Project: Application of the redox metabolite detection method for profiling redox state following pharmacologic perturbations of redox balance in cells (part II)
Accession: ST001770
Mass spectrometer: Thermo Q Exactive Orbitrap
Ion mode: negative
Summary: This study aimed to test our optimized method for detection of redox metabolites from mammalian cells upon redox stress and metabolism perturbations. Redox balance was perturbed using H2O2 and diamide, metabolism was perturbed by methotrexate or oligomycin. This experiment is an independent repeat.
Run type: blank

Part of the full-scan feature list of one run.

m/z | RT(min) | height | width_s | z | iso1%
135.945 | 9.75 | 2.2e4 | 22 | - | -
301.905 | 9.75 | 2.1e4 | 12 | - | -
476.857 | 9.75 | 1.9e4 | 7 | - | -
156.940 | 9.75 | 1.8e4 | 24 | - | -
322.899 | 9.75 | 1.5e4 | 9 | - | -
255.901 | 9.78 | 2.8e4 | 7 | - | -
83.014 | 9.78 | 2.4e4 | 15 | - | -
194.940 | 9.78 | 2.4e4 | 31 | - | -
150.002 | 9.78 | 2.2e4 | 22 | - | -
114.020 | 9.78 | 2.2e4 | 11 | - | -
371.967 | 9.78 | 2.1e4 | 7 | - | -
203.929 | 9.78 | 1.9e4 | 13 | - | -
239.929 | 9.78 | 1.4e4 | 18 | - | -
314.881 | 9.82 | 2.3e4 | 7 | - | -
99.045 | 9.82 | 2.3e4 | 37 | - | -
112.986 | 9.82 | 2.3e4 | 48 | - | -
153.092 | 9.82 | 2.2e4 | 11 | - | -
207.012 | 9.82 | 2.0e4 | 11 | - | -
132.030 | 9.82 | 2.0e4 | 11 | - | -
265.910 | 9.82 | 2.0e4 | 10 | - | -
149.010 | 9.82 | 1.7e4 | 11 | - | -
290.398 | 9.82 | 1.7e4 | 13 | - | -
426.861 | 9.82 | 1.7e4 | 17 | - | -
220.977 | 9.82 | 1.3e4 | 8 | - | -
330.872 | 9.84 | 1.3e4 | 7 | - | -
297.885 | 9.86 | 2.7e4 | 13 | - | -
223.134 | 9.86 | 2.2e4 | 15 | - | -
416.842 | 9.86 | 1.8e4 | 22 | - | -
313.165 | 9.86 | 1.7e4 | 39 | - | -
249.921 | 9.86 | 1.6e4 | 13 | - | -
339.871 | 9.86 | 1.5e4 | 9 | - | -
248.934 | 9.86 | 1.3e4 | 7 | - | -
251.165 | 9.86 | 1.3e4 | 7 | - | -
257.412 | 9.86 | 1.3e4 | 4 | - | -
330.900 | 9.86 | 1.3e4 | 13 | - | -
158.944 | 9.89 | 3.0e4 | 68 | - | -
221.182 | 9.89 | 1.8e4 | 9 | - | -
123.009 | 9.89 | 1.7e4 | 13 | - | -
348.875 | 9.89 | 1.6e4 | 7 | - | -
431.031 | 9.89 | 1.4e4 | 12 | - | -
345.888 | 9.89 | 1.4e4 | 7 | - | -
127.040 | 9.93 | 2.5e4 | 9 | - | -
124.040 | 9.93 | 2.3e4 | 28 | - | -
170.082 | 9.93 | 2.2e4 | 28 | - | -
223.077 | 9.93 | 1.8e4 | 12 | - | -
319.874 | 9.93 | 1.7e4 | 15 | - | -
452.841 | 9.93 | 1.7e4 | 13 | - | -
276.908 | 9.93 | 1.7e4 | 6 | - | -
330.913 | 9.93 | 1.7e4 | 17 | - | -
247.171 | 9.93 | 1.5e4 | 9 | - | -
464.992 | 9.93 | 1.4e4 | 9 | - | -
168.013 | 9.97 | 2.1e4 | 31 | - | -
245.039 | 9.97 | 2.0e4 | 7 | - | -
131.071 | 9.97 | 1.9e4 | 13 | - | -
143.035 | 9.97 | 1.9e4 | 13 | - | -
220.936 | 9.97 | 1.8e4 | 7 | - | -
142.051 | 9.97 | 1.7e4 | 13 | - | -
249.171 | 9.97 | 1.6e4 | 26 | - | -
242.103 | 9.97 | 1.3e4 | 11 | - | -
208.935 | 10.00 | 2.4e4 | 20 | - | -
286.889 | 10.00 | 2.0e4 | 4 | - | -
78.959 | 10.00 | 2.0e4 | 24 | - | -
74.025 | 10.00 | 1.9e4 | 15 | - | -
251.165 | 10.00 | 1.6e4 | 20 | - | -
236.174 | 10.00 | 1.5e4 | 7 | - | -
225.150 | 10.00 | 1.4e4 | 15 | - | -
150.938 | 10.00 | 1.4e4 | 9 | - | -
228.205 | 10.02 | 2.0e4 | 22 | - | -
259.920 | 10.04 | 2.6e4 | 15 | - | -
291.895 | 10.04 | 2.2e4 | 9 | - | -
258.892 | 10.04 | 2.2e4 | 13 | - | -
173.046 | 10.04 | 2.0e4 | 20 | - | -
117.056 | 10.04 | 1.9e4 | 13 | - | -
350.957 | 10.04 | 1.3e4 | 9 | - | -
312.915 | 10.07 | 2.7e4 | 9 | - | -
125.024 | 10.07 | 2.4e4 | 59 | - | -
116.072 | 10.07 | 2.3e4 | 13 | - | -
223.925 | 10.07 | 2.3e4 | 4 | - | -
164.940 | 10.07 | 2.2e4 | 28 | - | -
250.920 | 10.07 | 2.1e4 | 13 | - | -
264.928 | 10.07 | 2.0e4 | 15 | - | -
86.025 | 10.07 | 2.0e4 | 13 | - | -
93.018 | 10.07 | 2.0e4 | 31 | - | -
213.143 | 10.07 | 2.0e4 | 11 | - | -
174.041 | 10.07 | 1.8e4 | 11 | - | -
280.939 | 10.07 | 1.7e4 | 9 | - | -
280.874 | 10.07 | 1.6e4 | 19 | - | -
221.182 | 10.07 | 1.6e4 | 7 | - | -
135.945 | 10.07 | 1.5e4 | 9 | - | -
247.171 | 10.07 | 1.4e4 | 7 | - | -
235.905 | 10.11 | 2.5e4 | 8 | - | -
126.031 | 10.11 | 2.3e4 | 15 | - | -
163.077 | 10.11 | 2.1e4 | 15 | - | -
500.814 | 10.11 | 2.1e4 | 15 | - | -
264.037 | 10.11 | 2.0e4 | 11 | - | -
166.041 | 10.11 | 1.9e4 | 15 | - | -
328.169 | 10.11 | 1.9e4 | 7 | - | -
151.077 | 10.11 | 1.8e4 | 9 | - | -
257.910 | 10.11 | 1.7e4 | 22 | - | -
100.040 | 10.11 | 1.4e4 | 9 | - | -
262.153 | 10.11 | 1.4e4 | 17 | - | -
330.872 | 10.11 | 1.4e4 | 7 | - | -
189.955 | 10.11 | 1.3e4 | 9 | - | -
386.870 | 10.15 | 2.4e4 | 23 | - | -
297.244 | 10.15 | 2.3e4 | 7 | - | -
118.952 | 10.15 | 2.1e4 | 11 | - | -
177.129 | 10.15 | 2.1e4 | 24 | - | -
236.915 | 10.15 | 2.1e4 | 20 | - | -
417.976 | 10.15 | 1.9e4 | 9 | - | -
199.134 | 10.15 | 1.8e4 | 13 | - | -
152.989 | 10.15 | 1.6e4 | 9 | - | -
313.931 | 10.15 | 1.4e4 | 11 | - | -
269.213 | 10.15 | 1.4e4 | 7 | - | -
416.842 | 10.15 | 1.4e4 | 9 | - | -
277.944 | 10.15 | 1.3e4 | 11 | - | -
123.034 | 10.15 | 1.3e4 | 9 | - | -
344.854 | 10.18 | 2.8e4 | 4 | - | -
309.893 | 10.18 | 2.5e4 | 11 | - | -
342.879 | 10.18 | 2.3e4 | 10 | - | -
298.157 | 10.18 | 2.1e4 | 9 | - | -
190.975 | 10.18 | 1.7e4 | 11 | - | -
310.964 | 10.18 | 1.6e4 | 7 | - | -
264.901 | 10.18 | 1.6e4 | 9 | - | -
136.950 | 10.18 | 1.6e4 | 13 | - | -
314.887 | 10.18 | 1.3e4 | 9 | - | -
428.826 | 10.22 | 2.5e4 | 8 | - | -
190.952 | 10.22 | 2.5e4 | 9 | - | -
136.041 | 10.22 | 2.1e4 | 13 | - | -
132.030 | 10.22 | 1.8e4 | 13 | - | -
139.040 | 10.22 | 1.6e4 | 11 | - | -
340.895 | 10.22 | 1.6e4 | 11 | - | -
411.959 | 10.22 | 1.5e4 | 20 | - | -
170.082 | 10.26 | 2.3e4 | 77 | - | -
143.035 | 10.26 | 1.9e4 | 17 | - | -
96.009 | 10.26 | 1.9e4 | 39 | - | -
250.921 | 10.26 | 1.9e4 | 9 | - | -
314.880 | 10.26 | 1.8e4 | 31 | - | -
347.879 | 10.26 | 1.8e4 | 37 | - | -
278.881 | 10.26 | 1.6e4 | 15 | - | -
322.863 | 10.26 | 1.6e4 | 13 | - | -
372.858 | 10.26 | 1.6e4 | 7 | - | -
378.888 | 10.26 | 1.5e4 | 7 | - | -
492.833 | 10.26 | 1.3e4 | 7 | - | -
187.061 | 10.29 | 2.8e4 | 44 | - | -
306.918 | 10.29 | 2.3e4 | 24 | - | -
201.113 | 10.29 | 1.9e4 | 26 | - | -
262.153 | 10.29 | 1.7e4 | 11 | - | -
149.061 | 10.29 | 1.5e4 | 13 | - | -
249.921 | 10.29 | 1.5e4 | 21 | - | -
156.940 | 10.29 | 1.5e4 | 15 | - | -
235.905 | 10.33 | 2.1e4 | 10 | - | -
176.028 | 10.33 | 1.9e4 | 11 | - | -
295.138 | 10.33 | 1.8e4 | 13 | - | -
273.925 | 10.33 | 1.6e4 | 10 | - | -
240.144 | 10.33 | 1.4e4 | 13 | - | -
264.038 | 10.33 | 1.3e4 | 7 | - | -
224.166 | 10.37 | 2.9e4 | 20 | - | -
133.985 | 10.37 | 2.7e4 | 39 | - | -
257.412 | 10.37 | 2.6e4 | 11 | - | -
312.915 | 10.37 | 2.5e4 | 11 | - | -
333.880 | 10.37 | 2.3e4 | 15 | - | -
118.952 | 10.37 | 2.2e4 | 13 | - | -
362.912 | 10.37 | 2.2e4 | 20 | - | -
306.884 | 10.37 | 2.0e4 | 9 | - | -
355.188 | 10.37 | 1.9e4 | 10 | - | -
127.004 | 10.37 | 1.9e4 | 9 | - | -
223.925 | 10.37 | 1.9e4 | 7 | - | -
242.103 | 10.37 | 1.8e4 | 9 | - | -
464.992 | 10.37 | 1.5e4 | 7 | - | -
192.103 | 10.37 | 1.3e4 | 13 | - | -
304.901 | 10.39 | 1.3e4 | 14 | - | -
127.040 | 10.40 | 2.5e4 | 18 | - | -
150.002 | 10.40 | 2.5e4 | 48 | - | -
222.930 | 10.40 | 2.3e4 | 28 | - | -
330.872 | 10.40 | 2.3e4 | 8 | - | -
354.874 | 10.40 | 2.2e4 | 11 | - | -
353.876 | 10.40 | 2.2e4 | 15 | - | -
258.921 | 10.40 | 2.0e4 | 15 | - | -
198.990 | 10.40 | 1.9e4 | 11 | - | -
86.025 | 10.40 | 1.7e4 | 11 | - | -
460.331 | 10.40 | 1.7e4 | 33 | - | -
308.882 | 10.40 | 1.6e4 | 31 | - | -
109.041 | 10.40 | 1.6e4 | 13 | - | -
288.920 | 10.40 | 1.5e4 | 7 | - | -
345.888 | 10.40 | 1.5e4 | 9 | - | -
265.910 | 10.44 | 2.4e4 | 5 | - | -
264.908 | 10.44 | 2.4e4 | 10 | - | -
136.950 | 10.44 | 2.4e4 | 13 | - | -
151.077 | 10.44 | 2.1e4 | 35 | - | -
131.071 | 10.44 | 2.0e4 | 22 | - | -
130.096 | 10.44 | 2.0e4 | 9 | - | -
80.012 | 10.44 | 1.9e4 | 11 | - | -
247.171 | 10.44 | 1.5e4 | 8 | - | -
135.012 | 10.44 | 1.4e4 | 9 | - | -
304.861 | 10.44 | 1.3e4 | 15 | - | -
316.883 | 10.44 | 1.3e4 | 5 | - | -
251.165 | 10.44 | 1.3e4 | 10 | - | -
116.072 | 10.48 | 2.4e4 | 61 | - | -
125.061 | 10.48 | 2.3e4 | 18 | - | -
236.915 | 10.48 | 2.2e4 | 5 | - | -
297.244 | 10.48 | 2.0e4 | 4 | - | -
362.877 | 10.48 | 2.0e4 | 19 | - | -
281.907 | 10.48 | 1.9e4 | 46 | - | -
236.174 | 10.48 | 1.5e4 | 4 | - | -
177.129 | 10.48 | 1.4e4 | 11 | - | -
266.909 | 10.48 | 1.4e4 | 10 | - | -
99.045 | 10.51 | 2.8e4 | 24 | - | -
190.952 | 10.51 | 2.4e4 | 28 | - | -
114.020 | 10.51 | 2.3e4 | 53 | - | -
103.040 | 10.51 | 2.3e4 | 24 | - | -
353.876 | 10.51 | 2.0e4 | 4 | - | -
264.900 | 10.51 | 2.0e4 | 7 | - | -
372.858 | 10.51 | 2.0e4 | 5 | - | -
189.955 | 10.51 | 1.6e4 | 9 | - | -
340.895 | 10.51 | 1.3e4 | 11 | - | -
221.182 | 10.51 | 1.3e4 | 9 | - | -
105.961 | 10.51 | 1.3e4 | 11 | - | -
72.993 | 10.55 | 2.5e4 | 24 | - | -
280.898 | 10.55 | 2.5e4 | 4 | - | -
120.972 | 10.55 | 2.3e4 | 35 | - | -
153.092 | 10.55 | 2.2e4 | 63 | - | -
301.905 | 10.55 | 2.0e4 | 7 | - | -
123.009 | 10.55 | 1.9e4 | 18 | - | -
458.859 | 10.55 | 1.8e4 | 18 | - | -
174.955 | 10.55 | 1.6e4 | 11 | - | -
149.963 | 10.55 | 1.5e4 | 9 | - | -
411.959 | 10.55 | 1.3e4 | 50 | - | -
159.066 | 10.59 | 2.6e4 | 68 | - | -
348.875 | 10.59 | 2.4e4 | 5 | - | -
228.205 | 10.59 | 2.3e4 | 29 | - | -
253.902 | 10.59 | 2.0e4 | 9 | - | -
176.028 | 10.59 | 1.8e4 | 18 | - | -
117.056 | 10.59 | 1.8e4 | 31 | - | -
327.181 | 10.59 | 1.7e4 | 20 | - | -
417.976 | 10.59 | 1.7e4 | 7 | - | -
414.847 | 10.59 | 1.6e4 | 15 | - | -
268.918 | 10.59 | 1.5e4 | 21 | - | -
314.900 | 10.59 | 1.5e4 | 15 | - | -
581.262 | 10.59 | 1.3e4 | 15 | - | -
185.118 | 10.62 | 2.8e4 | 228 | - | -
276.907 | 10.62 | 2.1e4 | 8 | - | -
174.041 | 10.62 | 2.1e4 | 11 | - | -
93.001 | 10.62 | 1.8e4 | 26 | - | -
249.171 | 10.62 | 1.7e4 | 26 | - | -
119.050 | 10.62 | 1.5e4 | 13 | - | -
353.896 | 10.62 | 1.5e4 | 18 | - | -
359.868 | 10.62 | 1.4e4 | 8 | - | -
287.924 | 10.62 | 1.4e4 | 11 | - | -
285.906 | 10.62 | 1.4e4 | 11 | - | -
170.102 | 10.66 | 2.7e4 | 92 | - | -
368.869 | 10.66 | 2.1e4 | 10 | - | -
207.103 | 10.66 | 2.1e4 | 13 | - | -
305.995 | 10.66 | 2.0e4 | 12 | - | -
159.103 | 10.66 | 1.6e4 | 18 | - | -
310.903 | 10.66 | 1.5e4 | 4 | - | -
330.912 | 10.66 | 1.4e4 | 13 | - | -
149.061 | 10.66 | 1.4e4 | 11 | - | -
269.212 | 10.66 | 1.3e4 | 9 | - | -
378.888 | 10.66 | 1.3e4 | 50 | - | -
208.935 | 10.69 | 2.6e4 | 70 | - | -
116.035 | 10.69 | 1.9e4 | 39 | - | -
83.014 | 10.69 | 1.7e4 | 24 | - | -
168.030 | 10.69 | 1.6e4 | 11 | - | -
304.861 | 10.69 | 1.5e4 | 10 | - | -
370.874 | 10.69 | 1.3e4 | 7 | - | -
166.041 | 10.73 | 2.6e4 | 9 | - | -
111.045 | 10.73 | 2.2e4 | 85 | - | -
265.910 | 10.73 | 2.1e4 | 22 | - | -
172.025 | 10.73 | 2.0e4 | 35 | - | -
150.938 | 10.73 | 1.7e4 | 18 | - | -
313.903 | 10.73 | 1.7e4 | 9 | - | -
298.904 | 10.73 | 1.4e4 | 15 | - | -
134.982 | 10.77 | 2.8e4 | 168 | - | -
353.877 | 10.77 | 2.4e4 | 9 | - | -
190.975 | 10.77 | 2.2e4 | 28 | - | -
127.040 | 10.77 | 2.2e4 | 13 | - | -
312.914 | 10.77 | 1.8e4 | 12 | - | -
74.025 | 10.77 | 1.8e4 | 18 | - | -
316.882 | 10.77 | 1.7e4 | 9 | - | -
288.921 | 10.77 | 1.6e4 | 10 | - | -
86.025 | 10.77 | 1.5e4 | 9 | - | -
165.997 | 10.77 | 1.4e4 | 9 | - | -
255.901 | 10.80 | 2.1e4 | 11 | - | -
306.885 | 10.80 | 1.8e4 | 39 | - | -
301.904 | 10.80 | 1.7e4 | 8 | - | -
199.134 | 10.80 | 1.6e4 | 11 | - | -
227.129 | 10.80 | 1.4e4 | 15 | - | -
125.061 | 10.80 | 1.4e4 | 9 | - | -
298.047 | 10.80 | 1.3e4 | 32 | - | -
199.098 | 10.84 | 2.7e4 | 26 | - | -
239.923 | 10.84 | 2.0e4 | 19 | - | -
121.066 | 10.84 | 2.0e4 | 13 | - | -
314.880 | 10.84 | 1.6e4 | 11 | - | -
140.035 | 10.84 | 1.6e4 | 15 | - | -
339.871 | 10.84 | 1.6e4 | 9 | - | -
376.861 | 10.84 | 1.6e4 | 9 | - | -
260.129 | 10.84 | 1.5e4 | 4 | - | -
242.103 | 10.84 | 1.5e4 | 7 | - | -
93.019 | 10.84 | 1.5e4 | 18 | - | -
476.857 | 10.84 | 1.4e4 | 24 | - | -
198.955 | 10.88 | 2.4e4 | 22 | - | -
103.004 | 10.88 | 2.3e4 | 39 | - | -
207.103 | 10.88 | 2.2e4 | 81 | - | -
207.012 | 10.88 | 1.5e4 | 15 | - | -
234.933 | 10.88 | 1.4e4 | 8 | - | -
240.144 | 10.88 | 1.4e4 | 7 | - | -
96.985 | 10.88 | 1.4e4 | 11 | - | -
490.875 | 10.88 | 1.3e4 | 7 | - | -
165.012 | 10.91 | 2.8e4 | 11 | - | -
112.986 | 10.91 | 2.2e4 | 28 | - | -
117.056 | 10.91 | 2.0e4 | 28 | - | -
235.905 | 10.91 | 1.9e4 | 25 | - | -
198.990 | 10.91 | 1.7e4 | 13 | - | -
105.056 | 10.91 | 1.6e4 | 13 | - | -
261.132 | 10.91 | 1.3e4 | 20 | - | -
166.015 | 10.95 | 2.4e4 | 42 | - | -
164.940 | 10.95 | 1.5e4 | 11 | - | -
236.915 | 10.95 | 1.5e4 | 20 | - | -
275.013 | 10.95 | 1.4e4 | 15 | - | -
223.926 | 10.99 | 2.7e4 | 6 | - | -
370.862 | 10.99 | 2.2e4 | 5 | - | -
330.913 | 10.99 | 1.6e4 | 7 | - | -
232.900 | 10.99 | 1.3e4 | 21 | - | -
342.880 | 11.02 | 1.8e4 | 13 | - | -
201.113 | 11.02 | 1.8e4 | 33 | - | -
347.879 | 11.02 | 1.8e4 | 11 | - | -
286.888 | 11.02 | 1.7e4 | 4 | - | -
125.061 | 11.02 | 1.6e4 | 11 | - | -
196.936 | 11.02 | 1.6e4 | 13 | - | -
225.150 | 11.02 | 1.5e4 | 39 | - | -
201.077 | 11.02 | 1.4e4 | 11 | - | -
298.904 | 11.02 | 1.4e4 | 4 | - | -
251.165 | 11.02 | 1.3e4 | 5 | - | -
264.900 | 11.04 | 2.2e4 | 9 | - | -
127.004 | 11.06 | 1.9e4 | 48 | - | -
257.412 | 11.06 | 1.6e4 | 8 | - | -
458.859 | 11.06 | 1.6e4 | 7 | - | -
153.042 | 11.06 | 1.4e4 | 11 | - | -
267.908 | 11.06 | 1.3e4 | 8 | - | -
247.170 | 11.06 | 1.3e4 | 9 | - | -
219.181 | 11.06 | 1.3e4 | 9 | - | -
426.969 | 11.10 | 2.9e4 | 9 | - | -
173.082 | 11.10 | 2.8e4 | 39 | - | -
322.919 | 11.10 | 2.7e4 | 13 | - | -
187.062 | 11.10 | 2.3e4 | 18 | - | -
339.871 | 11.10 | 2.1e4 | 7 | - | -
126.031 | 11.10 | 2.0e4 | 37 | - | -
93.018 | 11.10 | 1.7e4 | 26 | - | -
149.010 | 11.10 | 1.7e4 | 26 | - | -
168.013 | 11.10 | 1.6e4 | 9 | - | -
368.870 | 11.10 | 1.5e4 | 15 | - | -
236.174 | 11.10 | 1.3e4 | 9 | - | -
297.244 | 11.10 | 1.3e4 | 9 | - | -
312.915 | 11.13 | 2.4e4 | 22 | - | -
86.025 | 11.13 | 1.9e4 | 18 | - | -
174.954 | 11.13 | 1.8e4 | 13 | - | -
314.881 | 11.13 | 1.8e4 | 11 | - | -
159.030 | 11.13 | 1.6e4 | 15 | - | -
222.930 | 11.13 | 1.5e4 | 12 | - | -
173.046 | 11.13 | 1.4e4 | 9 | - | -
221.082 | 11.13 | 1.3e4 | 6 | - | -
105.960 | 11.13 | 1.3e4 | 9 | - | -
249.171 | 11.15 | 1.8e4 | 22 | - | -
155.072 | 11.17 | 2.6e4 | 103 | - | -
127.040 | 11.17 | 2.2e4 | 15 | - | -
119.035 | 11.17 | 1.9e4 | 9 | - | -
100.040 | 11.17 | 1.9e4 | 24 | - | -
527.958 | 11.17 | 1.8e4 | 48 | - | -
83.014 | 11.17 | 1.8e4 | 22 | - | -
258.921 | 11.17 | 1.6e4 | 37 | - | -
172.025 | 11.17 | 1.5e4 | 9 | - | -
500.816 | 11.17 | 1.3e4 | 10 | - | -
304.861 | 11.17 | 1.3e4 | 13 | - | -
505.989 | 11.17 | 1.3e4 | 18 | - | -
124.040 | 11.21 | 2.3e4 | 20 | - | -
135.945 | 11.21 | 2.3e4 | 39 | - | -
150.002 | 11.21 | 2.0e4 | 13 | - | -
348.875 | 11.21 | 1.9e4 | 9 | - | -
257.910 | 11.21 | 1.6e4 | 9 | - | -
82.030 | 11.21 | 1.5e4 | 9 | - | -
376.861 | 11.21 | 1.4e4 | 7 | - | -
428.826 | 11.23 | 1.9e4 | 37 | - | -
74.033 | 11.24 | 2.0e4 | 20 | - | -
268.918 | 11.24 | 1.9e4 | 9 | - | -
265.910 | 11.24 | 1.8e4 | 8 | - | -
172.917 | 11.24 | 1.7e4 | 18 | - | -
221.182 | 11.24 | 1.6e4 | 15 | - | -
353.896 | 11.24 | 1.4e4 | 18 | - | -
108.046 | 11.24 | 1.3e4 | 9 | - | -
395.982 | 11.24 | 1.3e4 | 9 | - | -
354.874 | 11.24 | 1.3e4 | 7 | - | -
312.915 | 11.28 | 2.7e4 | 11 | - | -
203.929 | 11.28 | 2.3e4 | 9 | - | -
145.087 | 11.28 | 1.9e4 | 15 | - | -
132.030 | 11.28 | 1.8e4 | 28 | - | -
213.143 | 11.28 | 1.8e4 | 9 | - | -
234.933 | 11.28 | 1.7e4 | 13 | - | -
414.847 | 11.28 | 1.5e4 | 20 | - | -
163.077 | 11.28 | 1.4e4 | 13 | - | -
242.914 | 11.28 | 1.4e4 | 14 | - | -
